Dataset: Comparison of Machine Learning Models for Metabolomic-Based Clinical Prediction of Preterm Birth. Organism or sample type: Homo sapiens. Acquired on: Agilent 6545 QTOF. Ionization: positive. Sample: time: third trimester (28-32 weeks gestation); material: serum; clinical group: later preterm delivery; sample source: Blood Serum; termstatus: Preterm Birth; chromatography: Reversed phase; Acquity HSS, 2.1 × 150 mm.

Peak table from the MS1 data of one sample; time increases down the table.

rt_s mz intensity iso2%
636 589.901 1.0e3 -
636 593.381 4.8e2 -
637 475.807 1.5e3 -
637 592.378 1.8e3 -
637 472.827 1.5e3 -
637 317.207 4.9e2 -
638 399.198 8.5e2 -
638 236.164 8.6e2 -
639 444.307 6.8e2 -
639 475.305 3.1e3 -
639 178.581 2.5e3 -
639 464.312 7.4e2 -
639 299.162 5.8e2 -
639 399.249 2.2e3 -
639 262.143 1.6e3 -
639 199.093 1.0e3 -
640 161.096 6.1e2 -
641 571.368 5.0e2 -
642 693.474 1.8e3 -
642 283.223 7.5e2 -
643 694.477 5.7e2 -
643 503.354 4.4e2 -
643 567.887 1.0e3 -
644 570.365 2.1e3 -
644 687.438 5.3e2 -
644 327.250 5.9e2 -
644 371.276 6.4e2 -
644 454.295 4.4e2 -
645 91.504 2.5e3 -
645 450.814 1.3e3 -
645 465.955 4.6e2 -
646 397.197 6.0e2 -
646 453.292 2.6e3 -
646 69.994 4.4e2 -
647 883.593 4.5e2 -
647 335.124 1.1e3 -
647 665.425 7.3e2 -
647 549.355 5.3e2 -
648 567.349 1.4e3 -
648 546.376 8.5e2 -
649 367.187 1.1e3 -
649 98.961 4.8e2 -
649 548.352 2.4e3 -
649 665.927 5.5e2 -
651 409.198 3.3e3 -
651 545.875 1.2e3 -
652 650.451 4.6e2 -
652 431.279 1.7e3 -
653 839.567 6.8e2 -
653 438.287 7.7e2 -
653 428.801 8.9e2 -
653 402.263 5.8e2 -
654 649.448 1.1e3 -
654 643.412 1.0e3 -
654 314.305 8.8e2 -
654 269.247 4.8e2 -
655 518.367 7.8e2 -
655 640.935 5.0e2 -
655 341.154 4.4e2 -
655 695.396 1.3e3 -
655 339.157 7.1e2 -
655 140.068 5.8e2 -
655 490.336 4.5e2 -
656 279.159 1.6e3 -
656 579.292 5.6e2 -
657 149.023 1.8e3 -
657 324.216 1.8e3 -
657 526.339 2.3e3 -
658 523.861 1.1e3 -
658 111.020 6.3e2 -
658 411.092 6.2e2 -
659 621.399 1.2e3 -
659 618.921 6.1e2 -
659 527.342 4.9e2 -
660 254.247 4.8e2 -
661 354.263 1.3e3 -
661 253.143 6.3e2 -
662 502.350 5.8e2 -
662 409.767 5.5e2 -
663 795.542 7.1e2 -
663 501.848 1.0e3 -
663 409.265 9.2e2 -
664 340.393 5.4e2 -
664 605.421 4.5e2 -
664 504.326 2.0e3 -
665 327.228 1.4e3 -
667 283.224 2.8e3 -
667 327.249 6.3e2 -
668 596.908 6.4e2 -
668 599.386 1.1e3 -
670 581.364 8.0e2 -
671 709.411 4.9e2 -
672 482.313 1.6e3 -
672 361.177 2.4e3 -
673 751.515 6.6e2 -
673 479.835 8.4e2 -
674 362.179 4.7e2 -
674 366.207 1.1e3 -
675 574.895 6.8e2 -
675 577.875 6.6e2 -
676 577.373 1.1e3 -
676 349.176 1.3e3 -
676 391.186 1.1e3 -
678 439.188 8.7e2 49
678 385.168 8.2e2 -
678 672.432 4.5e2 -
679 211.112 5.7e2 -
679 509.307 1.3e3 -
679 532.383 5.8e2 -
679 552.882 6.9e2 -
679 460.801 5.3e2 -
680 457.822 5.5e2 -
680 463.302 5.1e2 -
680 375.249 5.0e2 -
681 361.177 1.9e3 -
681 419.276 5.0e2 -
681 460.300 1.2e3 -
681 553.383 4.8e2 -
681 650.420 4.4e2 -
681 467.307 8.1e2 -
682 555.360 1.2e3 -
684 362.179 4.6e2 -
685 92.503 4.5e2 -
687 327.228 9.5e2 -
687 479.260 7.5e2 -
688 746.503 1.6e3 -
688 701.445 8.8e2 -
688 370.200 5.6e2 -
688 745.409 1.2e3 -
688 605.422 5.2e2 -
689 321.239 8.5e2 -
689 561.396 6.1e2 -
689 116.971 5.1e2 -
690 325.213 5.8e2 -
690 303.231 5.5e2 -
690 530.869 5.6e2 -
692 517.370 6.3e2 -
692 233.190 6.0e2 -
692 186.981 4.6e2 -
692 533.347 7.8e2 -
693 473.343 6.5e2 -
694 438.286 5.8e2 -
695 429.317 5.3e2 -
695 369.427 1.1e3 -
697 508.856 4.4e2 -
697 512.502 1.6e3 -
698 511.334 7.1e2 -
699 606.394 5.0e2 -
705 584.381 4.4e2 -
705 489.321 5.5e2 -
705 297.240 2.1e3 -
705 341.265 1.0e3 -
706 199.169 4.6e2 -
706 332.279 5.7e2 -
707 309.203 2.5e3 -
709 496.328 6.1e2 -
715 335.150 6.0e2 -
715 566.621 4.6e2 -
716 473.286 5.3e2 -
717 105.953 8.3e2 -
717 466.534 8.6e2 -
719 311.254 1.7e3 -
719 355.281 9.6e2 -
720 134.118 1.1e3 -
721 541.537 7.8e2 -
721 564.606 8.1e2 -
721 774.533 5.1e2 -
721 751.459 2.9e3 -
721 509.379 7.1e2 -
721 327.228 5.4e2 -
721 773.439 4.9e2 -
722 489.353 7.0e2 -
722 460.362 3.3e3 -
722 540.534 2.2e3 -
722 226.951 1.6e3 -
722 158.963 1.2e3 -
722 432.331 9.8e2 -
722 90.976 8.3e2 -
722 326.161 7.4e2 -
722 415.304 7.1e2 -
723 140.068 7.5e2 -
723 527.255 6.3e2 -
723 575.411 6.1e2 -
723 537.338 1.3e3 -
724 485.111 8.8e2 -
724 531.384 5.3e2 -
726 121.966 8.6e2 -
726 487.358 5.5e2 -
727 443.333 5.4e2 -
728 123.964 4.9e2 -
729 103.955 2.0e3 -
729 124.087 1.1e3 -
731 123.092 1.5e3 -
731 274.273 6.7e2 -
732 385.166 2.3e3 32
732 373.210 1.8e3 -
732 329.247 1.4e3 -
733 441.200 7.2e2 -
733 333.276 4.5e2 -
733 80.940 5.1e2 -
734 314.268 1.4e3 -
734 100.112 1.0e3 -
734 311.149 8.4e2 -
734 437.192 4.4e2 -
735 352.177 1.4e3 40
736 224.164 5.4e2 -
740 520.580 4.9e2 -
741 305.246 1.8e3 -
741 140.068 8.0e2 -
741 417.198 6.2e2 -
741 349.210 1.3e3 -
742 365.159 4.5e2 -
742 429.153 6.8e2 -
743 130.159 4.9e2 -
744 508.580 4.8e2 -
744 143.959 1.7e3 -
745 381.202 5.3e2 -
745 140.995 5.4e2 -
745 186.981 9.7e2 -
745 139.987 5.0e2 -
746 637.304 1.5e3 -
746 98.961 7.9e2 -
747 654.330 1.5e3 -
748 338.170 1.1e3 -
748 405.153 8.1e2 -
748 451.302 6.1e2 -
748 675.260 4.9e2 -
748 568.565 5.6e2 -
748 376.318 4.7e2 -
749 140.068 1.3e3 -
749 463.338 1.0e3 -
749 90.976 9.2e2 -
749 485.321 5.7e2 -
749 437.192 5.6e2 -
749 559.395 5.1e2 -
749 343.221 4.4e2 -
749 339.162 2.2e3 22
749 535.395 1.5e3 -
749 557.378 6.2e2 -
749 393.197 5.2e2 -
749 513.353 4.6e2 -
749 487.338 5.9e2 -
749 266.172 5.7e2 -
749 561.410 4.8e2 -
750 489.353 8.6e2 -
750 509.380 1.1e3 -
750 531.362 4.7e2 -
752 381.203 4.9e2 -
753 116.971 9.9e2 -
753 145.954 8.0e2 -
754 184.986 2.6e3 -
755 143.959 1.7e3 -
755 139.987 5.0e2 -
758 350.211 8.3e2 -
759 140.995 4.9e2 -
764 363.182 1.7e3 44
768 408.307 9.7e2 -
768 638.214 4.5e2 -
769 611.183 4.9e2 -
770 430.912 4.9e2 -
770 610.182 7.8e2 -
771 80.940 4.3e2 -
773 469.388 7.5e2 -
773 514.445 5.4e2 -
776 431.383 1.3e3 -
777 424.281 4.6e2 -
777 408.307 3.4e3 -
777 250.177 6.8e2 -
777 492.372 5.5e2 -
778 583.393 1.5e3 -
778 513.351 1.1e3 -
778 266.173 9.4e2 -
778 537.411 9.4e2 -
778 605.374 4.8e2 -
778 489.353 8.2e2 -
778 559.394 4.7e2 -
778 607.390 1.7e3 -
779 158.964 1.9e3 -
779 90.976 1.6e3 -
779 515.369 9.0e2 -
779 437.192 5.3e2 -
779 294.938 5.3e2 -
779 216.923 8.1e2 -
779 586.502 6.0e2 -
779 140.068 8.6e2 -
780 395.219 1.4e3 -
781 397.215 5.8e2 -
782 708.509 4.4e2 -
783 186.980 6.1e2 -
784 116.972 5.0e2 -
784 184.986 1.4e3 -
784 460.268 4.6e2 -
784 143.958 9.1e2 -
785 514.445 4.6e2 -
787 406.328 1.7e3 -
787 615.457 4.5e2 -
787 491.370 2.2e3 -
787 513.352 8.1e2 -
787 266.172 4.5e2 -
787 585.409 3.3e3 -
787 607.391 8.3e2 -
787 140.068 7.7e2 -
787 535.396 7.6e2 -
788 380.208 1.8e3 43
788 407.169 4.4e2 -
788 586.502 6.9e2 -
789 339.182 6.1e2 -
791 243.941 7.3e2 -
793 708.510 4.6e2 -
796 107.966 5.6e2 -
810 121.966 6.8e2 -
813 103.955 1.5e3 -
813 122.096 5.0e2 -
830 494.565 6.1e2 -
833 365.135 9.0e2 -
838 105.953 6.8e2 -
844 617.474 9.0e2 -
844 519.401 1.2e3 -
844 542.477 8.5e2 -
844 274.273 4.4e2 -
845 423.250 2.8e3 32
845 382.224 7.0e2 -
846 460.268 5.4e2 -
846 708.509 4.5e2 -
864 413.265 1.8e3 -
864 523.599 5.6e2 -
865 436.341 7.5e2 -
868 393.296 1.0e3 -
869 414.326 5.2e2 -
870 522.596 1.4e3 -
872 629.233 7.1e2 -
872 584.261 5.5e2 -
873 284.115 5.0e2 -
873 585.269 3.0e3 -
873 299.138 5.7e2 -
874 586.272 1.0e3 -
881 338.341 1.5e3 -
883 161.969 1.3e3 -
883 119.974 4.4e2 -
884 118.967 1.4e3 -
884 92.503 1.1e3 -
884 185.989 7.4e2 -
884 116.952 6.7e2 -
884 70.991 4.9e2 -
885 99.968 1.8e3 -
885 174.956 7.4e2 -
885 126.967 5.3e2 -
885 119.956 4.4e2 -
885 243.884 2.8e3 36
885 75.945 1.9e3 -
885 78.999 8.4e2 -
885 163.965 5.1e2 -
885 139.987 2.6e3 -
885 100.956 1.8e3 -
885 284.910 1.8e3 -
885 117.979 1.3e3 -
885 69.994 9.5e2 -
885 133.930 9.3e2 -
885 92.948 6.2e2 -
885 101.964 5.6e2 -
885 135.926 5.5e2 -
885 147.952 4.9e2 -
886 140.995 2.6e3 -
886 111.020 9.8e2 -
886 92.006 7.6e2 -
886 117.959 1.8e3 -
886 91.008 1.3e3 -
886 93.956 9.5e2 -
886 84.945 5.6e2 -
886 112.018 4.8e2 -
886 114.956 1.8e3 -
886 160.949 9.5e2 -
886 142.991 8.8e2 -
886 176.953 6.6e2 -
886 102.956 5.8e2 -
887 141.983 8.9e2 -
887 77.940 8.8e2 -
887 203.971 1.5e3 -
887 286.906 6.6e2 -
888 317.268 6.9e2 -
889 281.247 1.2e3 -
889 299.258 8.0e2 -
890 376.260 4.4e2 -
893 614.533 5.5e2 -
895 653.427 1.0e3 39
895 619.489 1.5e3 -
899 252.973 5.1e2 -
903 145.955 1.5e3 -
903 365.135 4.3e2 -
